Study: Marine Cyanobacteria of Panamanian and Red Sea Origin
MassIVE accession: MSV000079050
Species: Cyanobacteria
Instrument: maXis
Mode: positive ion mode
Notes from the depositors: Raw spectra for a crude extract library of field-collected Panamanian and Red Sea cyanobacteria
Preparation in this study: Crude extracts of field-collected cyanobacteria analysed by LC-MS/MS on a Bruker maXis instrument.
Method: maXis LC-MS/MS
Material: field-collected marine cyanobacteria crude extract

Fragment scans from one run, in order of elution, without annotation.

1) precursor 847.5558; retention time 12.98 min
779.5644 [100] 780.5620 [58] 497.3042 [23] 781.5706 [23] 573.2697 [16] 405.1990 [16] 844.0927 [13] 404.1974 [11] 572.2529 [9] 390.1898 [9] 62.8902 [8] 182.1887 [8] 523.3315 [8] 847.5480 [8] 539.2321 [8] 283.0975 [7] 801.5764 [6] 498.3181 [6] 541.2380 [5] 843.5776 [5] 843.6697 [5] 526.2111 [5]

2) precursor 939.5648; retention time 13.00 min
629.2347 [100] 939.5564 [81] 630.2399 [50] 514.2318 [28] 631.2479 [26] 661.2626 [19] 573.2391 [18] 558.2181 [17] 601.2419 [14] 515.2334 [13] 569.2175 [12] 585.2447 [11] 503.2419 [11] 567.2402 [10] 570.2084 [10] 779.5515 [10] 662.2755 [10] 543.2171 [9] 574.2401 [9] 553.2177 [9] 554.2173 [9] 498.2281 [9]

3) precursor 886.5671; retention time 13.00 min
779.5615 [100] 883.6525 [78] 884.1583 [56] 612.2831 [44] 611.2925 [43] 781.5609 [38] 780.5615 [35] 886.5630 [34] 884.6526 [31] 610.2797 [31] 857.5380 [23] 579.2637 [22] 552.2572 [22] 523.3126 [21] 497.3047 [21] 551.2600 [21] 883.5454 [19] 611.3676 [18] 288.1895 [18] 475.3456 [18] 521.3101 [17] 781.6749 [17]

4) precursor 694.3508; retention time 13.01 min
653.3160 [100] 655.3127 [51] 654.3209 [44] 656.3165 [26] 637.2780 [20] 639.2828 [14] 311.2927 [12] 640.2728 [8] 690.4888 [8] 692.4594 [8] 638.3039 [7] 657.3220 [6] 385.2325 [6] 652.7877 [6] 465.1813 [6] 638.2613 [5] 653.5515 [5] 598.2516 [4]

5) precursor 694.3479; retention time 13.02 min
653.3162 [100] 655.3153 [80] 654.3210 [47] 656.3242 [22] 637.2910 [22] 638.2911 [12] 691.4628 [10] 311.2978 [8] 691.4984 [6] 184.0676 [5] 657.3058 [5] 639.3026 [4] 692.4962 [4]

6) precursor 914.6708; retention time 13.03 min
639.2827 [100] 885.5529 [60] 886.5570 [39] 640.2859 [31] 579.2603 [29] 607.2554 [25] 580.2627 [15] 552.2758 [10] 608.2594 [9] 799.5499 [9] 641.2868 [8] 858.5656 [7] 638.2717 [7] 887.5618 [6] 800.5556 [6] 606.2467 [6] 521.2513 [6] 503.2451 [5] 553.2790 [4] 565.2410 [4] 859.5692 [3] 581.2661 [3]

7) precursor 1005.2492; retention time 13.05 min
1003.2464 [100] 1005.2411 [83] 1003.6660 [18] 356.0654 [14] 373.0967 [14] 359.1142 [11] 447.1217 [9] 940.5656 [9] 355.0735 [8] 267.0085 [8] 629.2396 [8] 1002.6444 [8] 470.1361 [7] 252.1379 [7] 1001.7129 [7] 1003.5792 [6] 223.0632 [6] 430.0882 [6] 361.0220 [6] 449.1034 [6] 357.0645 [5] 1000.3038 [5]

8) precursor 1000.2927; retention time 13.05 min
355.0696 [100] 371.1023 [54] 429.0878 [50] 445.1157 [36] 299.0598 [34] 356.0711 [31] 372.1031 [29] 359.0258 [29] 357.0703 [26] 998.2719 [19] 267.0047 [18] 341.0166 [18] 342.0199 [17] 373.0931 [17] 297.0839 [17] 1000.2831 [16] 223.0641 [16] 225.0460 [16] 281.0479 [15] 446.1176 [14] 374.1086 [14] 358.0610 [13]

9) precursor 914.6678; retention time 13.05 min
579.2598 [100] 639.2812 [84] 607.2535 [81] 565.2458 [57] 580.2642 [56] 552.2732 [47] 640.2846 [42] 503.2422 [38] 606.2480 [36] 885.5538 [36] 608.2581 [25] 521.2558 [24] 504.2492 [19] 566.2473 [18] 886.5544 [18] 581.2685 [15] 799.5532 [14] 553.2794 [13] 480.2552 [11] 548.2340 [11] 547.2319 [11] 858.5673 [10]

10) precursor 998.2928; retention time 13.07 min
355.0701 [100] 371.1038 [69] 299.0622 [41] 285.0115 [32] 429.0919 [31] 356.0705 [31] 445.1209 [29] 223.0650 [28] 359.0275 [28] 357.0711 [25] 998.2905 [25] 372.0991 [23] 415.0341 [22] 149.0441 [22] 341.0146 [21] 430.0853 [21] 281.0513 [20] 266.9999 [18] 360.0276 [17] 373.0991 [16] 207.0329 [16] 503.1131 [16]

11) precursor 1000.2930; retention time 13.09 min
355.0711 [100] 371.1009 [74] 356.0757 [48] 359.0265 [41] 445.1229 [36] 299.0670 [35] 429.0877 [34] 373.1017 [28] 372.1047 [27] 1000.2832 [24] 341.0238 [22] 430.0882 [22] 505.1190 [22] 997.7195 [21] 167.0565 [19] 269.0009 [18] 281.0503 [17] 360.0337 [17] 221.0868 [16] 227.0523 [16] 431.0868 [14] 504.1050 [14]

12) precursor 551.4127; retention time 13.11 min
551.4102 [100] 299.3443 [9] 147.1150 [7] 298.3510 [5]

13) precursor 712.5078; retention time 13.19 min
434.2083 [100] 435.2083 [24] 710.5888 [23] 436.2191 [22] 406.2109 [15] 416.1953 [14] 236.1531 [13] 346.1899 [9] 389.1874 [8] 388.2015 [8] 417.2017 [7] 174.0972 [7] 684.4907 [7] 433.3232 [7] 333.2108 [7] 374.1908 [6] 418.2106 [6] 420.8250 [6] 144.0984 [6] 362.2086 [6] 446.3468 [6] 407.2033 [6]

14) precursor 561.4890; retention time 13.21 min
561.4843 [100] 559.3776 [11] 521.1620 [6] 559.1366 [3] 558.4442 [3] 559.5052 [3] 282.2721 [3]

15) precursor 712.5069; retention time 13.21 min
434.2095 [100] 435.2133 [37] 416.1976 [24] 406.2121 [22] 710.5943 [17] 436.2207 [16] 389.1861 [15] 446.3463 [10] 236.1501 [10] 407.2121 [10] 391.1950 [10] 437.2203 [9] 447.3490 [7] 393.2004 [6] 388.2026 [6] 390.1876 [5] 417.1944 [5] 402.1837 [5] 346.1898 [5] 374.1823 [5] 237.1618 [5] 279.1103 [4]

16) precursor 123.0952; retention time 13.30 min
106.0642 [100] 123.0963 [94] 107.0728 [87] 108.0770 [31] 121.0877 [27] 105.9565 [25]

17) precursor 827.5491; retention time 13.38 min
719.4737 [100] 825.5341 [100] 549.2496 [74] 503.2474 [54] 827.5499 [46] 522.2652 [31] 550.2490 [25] 327.1630 [21] 521.2530 [21] 824.6535 [21] 183.1048 [19] 442.2255 [19] 552.2859 [19] 553.2784 [18] 645.4019 [16] 265.0800 [16] 547.3247 [14] 720.4863 [14] 589.3446 [14] 551.2609 [13] 533.3699 [13]

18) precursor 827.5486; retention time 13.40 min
827.5446 [100] 503.2442 [68] 549.2554 [59] 719.4749 [54] 521.2609 [53] 825.5508 [51] 550.2603 [41] 477.3461 [24] 663.4268 [24] 504.2542 [22] 335.2195 [21] 607.3440 [21] 775.5135 [21] 495.2120 [16] 551.2632 [16] 523.2629 [15] 824.5918 [15] 720.4819 [15]

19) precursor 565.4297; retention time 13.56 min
565.4266 [100] 562.4888 [25] 282.2810 [17] 474.3861 [13] 310.3129 [13] 197.1343 [9] 562.4061 [9] 157.1001 [8] 311.3149 [8] 256.2247 [7] 475.3942 [7] 133.1019 [6] 175.1455 [6] 143.0839 [6] 173.1283 [6] 119.0844 [6] 199.1443 [5] 301.1829 [5] 171.1193 [5] 307.2497 [5] 145.1052 [5] 180.0913 [5]

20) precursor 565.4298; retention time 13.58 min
565.4266 [100] 562.4876 [30] 474.3865 [15] 563.4839 [7] 475.3900 [7] 282.2706 [7] 473.3754 [7] 211.1491 [6] 143.0824 [6] 223.1507 [5] 119.0881 [5] 282.2930 [5] 133.1033 [5] 185.1291 [5] 213.1590 [5] 209.1346 [5] 195.1183 [5] 561.4957 [5] 153.1232 [4] 169.1030 [4] 175.1490 [4] 145.1001 [4]

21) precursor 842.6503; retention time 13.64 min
842.6456 [100] 279.0883 [46] 733.4718 [19] 673.4722 [16] 732.5455 [16] 786.6046 [16] 483.2799 [15] 182.1900 [14] 561.3369 [14] 785.5944 [14] 730.5363 [13] 734.5154 [13] 840.6250 [12] 731.5333 [12] 674.4529 [11] 207.1010 [10] 562.3462 [9] 730.4924 [9]

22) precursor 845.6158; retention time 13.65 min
845.6130 [100] 733.4865 [19] 842.6460 [19] 785.5869 [17] 279.0862 [15] 843.6534 [14] 297.0956 [12] 235.0955 [11] 280.0896 [9] 786.5896 [8] 674.4683 [6] 734.4853 [5] 189.0885 [4] 621.3616 [4] 217.0852 [4] 673.4585 [4] 730.5295 [4] 449.2230 [4] 605.4527 [3] 733.5439 [3] 561.3333 [3] 236.0981 [3]

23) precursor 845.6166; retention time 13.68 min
845.6111 [100] 279.0851 [20] 785.5897 [15] 842.6390 [11] 733.4865 [11] 297.0955 [10] 843.6455 [10] 673.4650 [10] 207.1029 [8] 786.5915 [6] 734.4883 [6] 280.0901 [6] 674.4684 [6] 235.0968 [5] 233.0817 [5] 305.1725 [4] 561.3442 [4] 189.0918 [4] 787.5829 [3] 261.0779 [3] 281.0966 [3] 475.3036 [3]

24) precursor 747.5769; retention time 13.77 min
747.5737 [100] 635.4443 [25] 745.5547 [24] 636.4485 [20] 709.3843 [13] 710.3779 [12] 523.3171 [10] 711.3746 [8] 461.3043 [7] 633.4310 [7] 743.4384 [6] 743.5863 [6] 744.4847 [6] 521.3044 [5] 411.2016 [5] 524.3387 [5] 672.5444 [4]

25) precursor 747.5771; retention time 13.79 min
747.5686 [100] 635.4521 [20] 636.4649 [17] 709.3766 [16] 523.3175 [10] 710.3851 [9] 743.5943 [8] 745.5537 [8] 510.5375 [6] 392.3251 [6] 347.2042 [6] 195.0009 [5] 745.4626 [5] 633.4340 [4] 711.3722 [4]

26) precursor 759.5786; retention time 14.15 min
759.5767 [100] 647.4517 [19] 648.4562 [15] 756.4840 [9] 299.1968 [7] 517.3120 [6] 621.5213 [6] 649.4538 [6] 622.5233 [6] 675.8500 [5] 198.9776 [5] 536.3347 [5] 757.4257 [5] 120.9655 [4] 535.3257 [4] 613.5392 [4] 184.0731 [4] 757.3279 [4] 690.4650 [3]

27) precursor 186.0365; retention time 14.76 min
163.0179 [100] 145.0083 [51] 181.0287 [30] 101.0197 [21] 121.0086 [21] 102.9973 [19] 139.0159 [11] 164.0208 [9] 181.9535 [8] 119.0271 [7] 146.0068 [6] 142.9695 [6] 134.9424 [6] 145.9310 [6] 186.0373 [6] 163.9383 [5] 135.9430 [5] 98.9762 [5] 116.9715 [4]
